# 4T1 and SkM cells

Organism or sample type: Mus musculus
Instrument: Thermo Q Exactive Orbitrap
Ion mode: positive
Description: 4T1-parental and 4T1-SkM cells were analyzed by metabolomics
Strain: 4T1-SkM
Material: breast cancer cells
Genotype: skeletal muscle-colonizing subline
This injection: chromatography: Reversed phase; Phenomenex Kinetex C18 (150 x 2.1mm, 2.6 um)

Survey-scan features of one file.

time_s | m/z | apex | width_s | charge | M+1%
182 | 328.321 | 2.8e3 | 2 | - | -
182 | 340.348 | 1.8e3 | 3 | - | -
183 | 409.183 | 4.4e4 | 2 | 1 | 16
183 | 172.115 | 1.1e4 | 2 | - | -
183 | 471.105 | 1.1e4 | 2 | - | -
183 | 310.310 | 6.8e3 | 7 | 1 | 23
183 | 473.102 | 4.7e3 | 2 | - | -
183 | 317.115 | 2.5e3 | 12 | - | -
184 | 179.093 | 1.1e4 | 2 | - | -
184 | 94.053 | 7.6e3 | 3 | - | -
184 | 85.040 | 6.4e3 | 4 | - | -
184 | 149.082 | 2.4e3 | 10 | - | -
184 | 138.066 | 1.9e3 | 4 | - | -
184 | 136.076 | 1.8e3 | 13 | - | -
184 | 211.123 | 2.0e3 | 4 | - | -
184 | 143.981 | 1.9e3 | 6 | - | -
184 | 186.987 | 1.8e3 | 6 | - | -
185 | 167.101 | 2.3e3 | 14 | - | -
186 | 491.299 | 1.2e4 | 3 | - | -
186 | 233.111 | 4.6e3 | 28 | - | -
186 | 476.328 | 4.3e3 | 3 | - | -
186 | 372.347 | 2.3e3 | 5 | - | -
186 | 186.185 | 2.3e3 | 11 | - | -
186 | 145.979 | 2.2e3 | 17 | - | -
186 | 253.178 | 2.1e3 | 4 | - | -
186 | 250.868 | 2.0e3 | 20 | - | -
186 | 272.222 | 1.9e3 | 11 | - | -
186 | 140.996 | 1.9e3 | 15 | - | -
186 | 422.347 | 1.3e4 | 4 | 1 | 18
186 | 159.157 | 9.7e3 | 88 | - | -
186 | 379.325 | 7.0e3 | 10 | - | -
186 | 183.020 | 2.1e3 | 10 | - | -
186 | 333.203 | 1.9e3 | 11 | - | -
187 | 443.334 | 2.6e3 | 8 | - | -
187 | 194.096 | 1.9e3 | 5 | - | -
188 | 133.033 | 3.5e3 | 5 | - | -
188 | 336.326 | 3.2e3 | 6 | - | -
188 | 644.588 | 2.2e3 | 4 | - | -
188 | 151.087 | 2.0e3 | 19 | - | -
188 | 391.284 | 1.9e3 | 15 | - | -
188 | 112.519 | 1.9e3 | 6 | - | -
189 | 473.251 | 3.5e3 | 4 | - | -
189 | 260.897 | 2.0e3 | 10 | - | -
189 | 240.232 | 1.8e3 | 19 | - | -
189 | 94.053 | 6.7e3 | 3 | - | -
189 | 286.907 | 1.9e3 | 19 | - | -
190 | 125.107 | 2.0e3 | 13 | - | -
190 | 105.954 | 4.0e3 | 13 | - | -
190 | 113.035 | 1.8e3 | 5 | - | -
190 | 175.002 | 1.8e3 | 8 | - | -
191 | 91.006 | 8.9e3 | 7 | - | -
191 | 264.844 | 3.1e3 | 20 | - | -
191 | 256.263 | 2.4e3 | 7 | - | -
191 | 462.861 | 2.1e3 | 4 | - | -
191 | 438.378 | 1.9e3 | 11 | - | -
191 | 102.074 | 4.0e4 | 67 | - | -
192 | 90.977 | 5.2e4 | 5 | - | -
192 | 86.096 | 3.5e4 | 2 | - | -
192 | 122.924 | 3.3e4 | 6 | - | -
192 | 79.990 | 3.3e4 | 9 | - | -
192 | 106.951 | 2.2e4 | 6 | - | -
192 | 145.986 | 1.3e4 | 15 | - | -
192 | 132.003 | 1.2e4 | 5 | - | -
192 | 112.896 | 1.2e4 | 8 | - | -
192 | 190.912 | 8.4e3 | 9 | - | -
192 | 174.938 | 6.9e3 | 9 | - | -
192 | 354.319 | 6.9e3 | 7 | - | -
192 | 158.964 | 6.4e3 | 10 | - | -
192 | 147.984 | 5.4e3 | 14 | - | -
192 | 124.923 | 5.0e3 | 5 | - | -
192 | 93.057 | 4.5e3 | 8 | - | -
192 | 225.196 | 3.8e3 | 11 | - | -
192 | 138.103 | 2.7e3 | 16 | - | -
192 | 98.919 | 2.7e3 | 3 | - | -
192 | 378.900 | 2.7e3 | 10 | - | -
192 | 382.316 | 2.4e3 | 7 | - | -
192 | 147.977 | 2.3e3 | 3 | - | -
192 | 89.071 | 2.1e3 | 20 | - | -
192 | 323.162 | 2.0e3 | 8 | - | -
192 | 815.694 | 1.8e3 | 15 | - | -
192 | 140.991 | 2.4e3 | 6 | - | -
192 | 168.077 | 2.1e3 | 30 | - | -
192 | 182.985 | 1.8e3 | 18 | - | -
193 | 120.025 | 4.8e3 | 15 | - | -
193 | 84.911 | 2.2e3 | 6 | - | -
193 | 153.090 | 1.8e3 | 7 | - | -
193 | 114.893 | 3.5e3 | 4 | - | -
193 | 178.159 | 2.8e3 | 7 | - | -
193 | 708.511 | 2.4e3 | 7 | - | -
193 | 266.842 | 2.3e3 | 18 | - | -
193 | 482.404 | 2.1e3 | 24 | - | -
193 | 105.104 | 2.0e3 | 5 | - | -
193 | 475.399 | 1.9e3 | 4 | - | -
194 | 99.055 | 9.6e3 | 3 | - | -
194 | 94.053 | 6.3e3 | 3 | - | -
194 | 68.050 | 4.0e3 | 2 | - | -
194 | 100.039 | 2.8e3 | 6 | - | -
195 | 104.024 | 1.9e3 | 8 | - | -
195 | 102.128 | 6.8e3 | 20 | - | -
195 | 224.992 | 3.1e3 | 4 | - | -
196 | 334.295 | 1.9e5 | 14 | 1 | 19
196 | 284.294 | 1.2e4 | 2 | - | -
196 | 144.138 | 8.1e3 | 69 | - | -
196 | 356.277 | 3.5e3 | 11 | - | -
196 | 808.582 | 2.2e3 | 11 | - | -
196 | 310.310 | 3.5e4 | 3 | 1 | 21
196 | 84.057 | 1.5e4 | 4 | - | -
196 | 372.347 | 2.0e3 | 3 | - | -
196 | 89.079 | 2.0e3 | 14 | - | -
197 | 74.096 | 2.1e5 | 26 | 1 | 4
197 | 79.990 | 2.3e4 | 3 | - | -
197 | 106.951 | 1.6e4 | 4 | - | -
197 | 174.938 | 6.7e3 | 3 | - | -
197 | 158.964 | 6.5e3 | 3 | - | -
197 | 112.896 | 5.9e3 | 3 | - | -
197 | 206.886 | 3.3e3 | 11 | - | -
197 | 377.212 | 2.8e3 | 10 | - | -
197 | 812.612 | 2.2e3 | 7 | - | -
197 | 175.002 | 2.0e3 | 5 | - | -
197 | 65.019 | 1.9e3 | 17 | - | -
197 | 113.107 | 1.9e3 | 8 | - | -
197 | 90.977 | 3.4e4 | 3 | - | -
197 | 132.003 | 9.0e3 | 3 | - | -
197 | 103.075 | 4.7e3 | 8 | - | -
197 | 111.092 | 3.2e3 | 15 | - | -
197 | 106.039 | 2.7e3 | 5 | - | -
197 | 85.076 | 2.2e3 | 6 | - | -
197 | 84.911 | 2.0e3 | 7 | - | -
197 | 228.958 | 1.8e3 | 12 | - | -
197 | 152.017 | 1.8e3 | 6 | - | -
198 | 90.091 | 3.5e3 | 10 | - | -
199 | 84.057 | 1.2e4 | 2 | - | -
200 | 209.018 | 1.9e3 | 8 | - | -
201 | 84.057 | 1.2e4 | 2 | - | -
201 | 491.299 | 8.8e3 | 3 | - | -
201 | 336.326 | 7.4e3 | 3 | - | -
201 | 290.847 | 2.5e3 | 8 | - | -
201 | 114.893 | 1.8e3 | 3 | - | -
202 | 109.522 | 2.0e3 | 2 | - | -
203 | 284.295 | 2.4e3 | 4 | - | -
203 | 130.533 | 1.9e3 | 15 | - | -
204 | 91.006 | 8.5e3 | 10 | - | -
204 | 140.082 | 4.9e3 | 6 | - | -
204 | 71.060 | 3.5e3 | 5 | - | -
204 | 172.115 | 2.2e3 | 8 | - | -
205 | 349.177 | 2.9e3 | 16 | - | -
205 | 145.979 | 1.8e3 | 9 | - | -
205 | 91.006 | 8.0e3 | 3 | - | -
205 | 146.118 | 6.1e3 | 3 | - | -
205 | 377.326 | 2.3e3 | 4 | - | -
205 | 337.143 | 2.0e3 | 11 | - | -
205 | 132.066 | 2.0e3 | 3 | - | -
206 | 179.093 | 3.1e4 | 2 | - | -
206 | 100.063 | 2.8e4 | 2 | - | -
206 | 85.040 | 1.9e4 | 3 | - | -
206 | 94.053 | 1.4e4 | 2 | - | -
206 | 176.106 | 5.5e3 | 4 | - | -
206 | 135.079 | 4.8e3 | 5 | - | -
206 | 68.050 | 3.9e3 | 6 | - | -
206 | 138.066 | 2.2e3 | 4 | - | -
206 | 556.442 | 2.2e3 | 8 | - | -
206 | 102.075 | 2.8e4 | 3 | - | -
206 | 167.093 | 2.6e3 | 12 | - | -
206 | 112.519 | 2.5e3 | 10 | - | -
206 | 202.086 | 2.3e3 | 11 | - | -
207 | 391.284 | 4.4e4 | 3 | 1 | 28
207 | 429.240 | 1.2e4 | 3 | - | -
207 | 413.266 | 1.1e4 | 3 | - | -
207 | 149.023 | 8.2e3 | 3 | - | -
207 | 487.360 | 2.4e3 | 2 | - | -
207 | 288.253 | 2.4e3 | 14 | - | -
207 | 171.094 | 2.0e3 | 6 | - | -
207 | 554.462 | 1.9e3 | 3 | - | -
208 | 290.269 | 1.8e5 | 16 | 1 | 17
208 | 436.342 | 9.8e3 | 2 | - | -
208 | 708.512 | 9.6e3 | 4 | 1 | 55
208 | 366.373 | 8.0e3 | 4 | 1 | 23
208 | 409.183 | 5.1e3 | 6 | - | -
208 | 114.893 | 3.0e3 | 4 | - | -
208 | 213.160 | 2.6e3 | 19 | - | -
208 | 443.334 | 2.5e3 | 5 | - | -
208 | 510.436 | 2.5e3 | 4 | - | -
208 | 422.347 | 2.4e3 | 5 | - | -
208 | 379.325 | 2.1e3 | 6 | - | -
208 | 526.431 | 2.1e3 | 6 | - | -
208 | 466.411 | 2.0e3 | 4 | - | -
208 | 783.570 | 1.9e3 | 9 | - | -
208 | 812.612 | 1.9e3 | 5 | - | -
208 | 150.113 | 1.8e3 | 6 | - | -
208 | 452.394 | 1.8e3 | 4 | - | -
208 | 74.060 | 2.5e4 | 17 | - | -
208 | 340.357 | 9.3e3 | 3 | 1 | 22
208 | 140.068 | 3.7e3 | 3 | - | -
208 | 199.990 | 2.6e3 | 5 | - | -
208 | 210.087 | 2.3e3 | 12 | - | -
208 | 372.347 | 2.1e3 | 13 | - | -
208 | 276.871 | 1.8e3 | 4 | - | -
209 | 84.057 | 1.4e4 | 11 | - | -
209 | 179.093 | 1.1e4 | 2 | - | -
209 | 538.519 | 3.5e3 | 6 | - | -
